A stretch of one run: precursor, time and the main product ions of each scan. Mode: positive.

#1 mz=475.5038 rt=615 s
MEDIUM (5–25 %): 297.115, 324.200, 333.240, 338.154, 339.157, 345.198, 355.249, 363.298, 369.140, 380.125, 387.132, 393.286, 415.220, 421.283, 422.242, 441.176, 456.175, 459.146, 465.711
STRONG (25–60 %): 439.289, 458.250
VERY STRONG (> 60 %): 457.234

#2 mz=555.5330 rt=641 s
MEDIUM (5–25 %): 217.039, 287.100, 349.272, 423.151, 527.062, 535.150, 536.130, 537.957, 539.334
STRONG (25–60 %): 303.060, 371.107, 388.109, 397.243, 455.093, 493.250, 536.370, 537.216, 538.207, 538.392, 543.897
VERY STRONG (> 60 %): 387.216, 511.166

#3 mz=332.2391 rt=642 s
WEAK (≤ 5 %): 147.054, 149.075, 161.142, 185.071, 187.229, 197.185, 201.089, 203.114, 253.051, 271.168, 275.139, 315.204
MEDIUM (5–25 %): 189.163, 191.142, 221.083, 223.117, 277.158, 296.153, 314.171
STRONG (25–60 %): 240.276
VERY STRONG (> 60 %): 295.171, 313.168

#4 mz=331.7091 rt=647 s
WEAK (≤ 5 %): 109.092, 147.016, 159.077, 177.118, 199.186, 201.093, 235.120, 239.131, 253.090, 255.237, 257.146
MEDIUM (5–25 %): 187.150, 189.108, 191.140, 211.055, 221.033, 240.286, 277.155, 296.160, 314.175
STRONG (25–60 %): 295.172
VERY STRONG (> 60 %): 313.168

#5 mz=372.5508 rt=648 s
WEAK (≤ 5 %): 148.084, 185.179, 193.178, 264.316, 269.265, 271.091, 284.333, 311.155, 347.913, 356.046
MEDIUM (5–25 %): 268.171, 284.223, 301.197, 336.305, 353.304, 355.141
STRONG (25–60 %): 282.263, 310.271, 354.301
VERY STRONG (> 60 %): 116.129, 283.237, 300.272

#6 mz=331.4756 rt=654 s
WEAK (≤ 5 %): 221.103, 277.211
MEDIUM (5–25 %): 189.143, 191.143, 296.175, 314.175
STRONG (25–60 %): 295.172
VERY STRONG (> 60 %): 313.163

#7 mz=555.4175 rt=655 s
MEDIUM (5–25 %): 271.210, 341.186, 382.085, 387.169, 423.154, 450.225, 467.206, 472.255, 491.222, 500.214, 509.240, 517.069, 536.493, 538.773
STRONG (25–60 %): 429.303, 519.169, 535.176, 536.154, 537.262, 539.352, 553.281
VERY STRONG (> 60 %): 511.236

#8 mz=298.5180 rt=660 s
WEAK (≤ 5 %): 205.081, 253.017, 263.174, 294.830
MEDIUM (5–25 %): 109.113, 270.084, 280.129
STRONG (25–60 %): 255.304, 268.276
VERY STRONG (> 60 %): 279.209

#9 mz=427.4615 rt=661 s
MEDIUM (5–25 %): 123.082, 149.193, 189.064, 191.078, 203.071, 227.210, 261.118, 269.152, 271.107, 283.024, 287.142, 288.112, 303.129, 309.218, 325.230, 340.207, 357.207, 411.285
STRONG (25–60 %): 285.116, 339.142, 410.254
VERY STRONG (> 60 %): 409.277

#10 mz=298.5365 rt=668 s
MEDIUM (5–25 %): 128.865, 133.028, 138.051, 184.049, 195.080, 247.271, 255.114, 273.735
STRONG (25–60 %): 185.928, 239.178, 243.146, 280.276
VERY STRONG (> 60 %): 233.022, 278.178, 279.159

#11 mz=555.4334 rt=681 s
WEAK (≤ 5 %): 225.897, 269.064, 300.208, 300.922, 319.122, 372.105, 405.163, 407.140, 451.335, 509.233
MEDIUM (5–25 %): 257.227, 259.090, 371.208, 437.022, 467.265, 493.265, 536.293, 537.340, 538.399, 540.235
STRONG (25–60 %): 511.245
VERY STRONG (> 60 %): 539.299

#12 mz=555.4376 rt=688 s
MEDIUM (5–25 %): 257.085, 318.348, 353.170, 377.160, 387.049, 397.025, 477.928, 490.968, 493.325, 499.585, 518.056, 535.219, 535.395, 546.156
STRONG (25–60 %): 371.216, 427.263, 494.443, 512.142, 536.303, 539.206
VERY STRONG (> 60 %): 511.190, 538.146

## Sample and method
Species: Fungi
Instrument: amaZon X
Preparation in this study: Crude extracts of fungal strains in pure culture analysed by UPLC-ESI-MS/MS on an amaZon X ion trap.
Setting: root endosphere isolate
Method: UPLC-ESI-MS/MS, amaZon X
Material: crude extract of pure fungal culture
Dataset: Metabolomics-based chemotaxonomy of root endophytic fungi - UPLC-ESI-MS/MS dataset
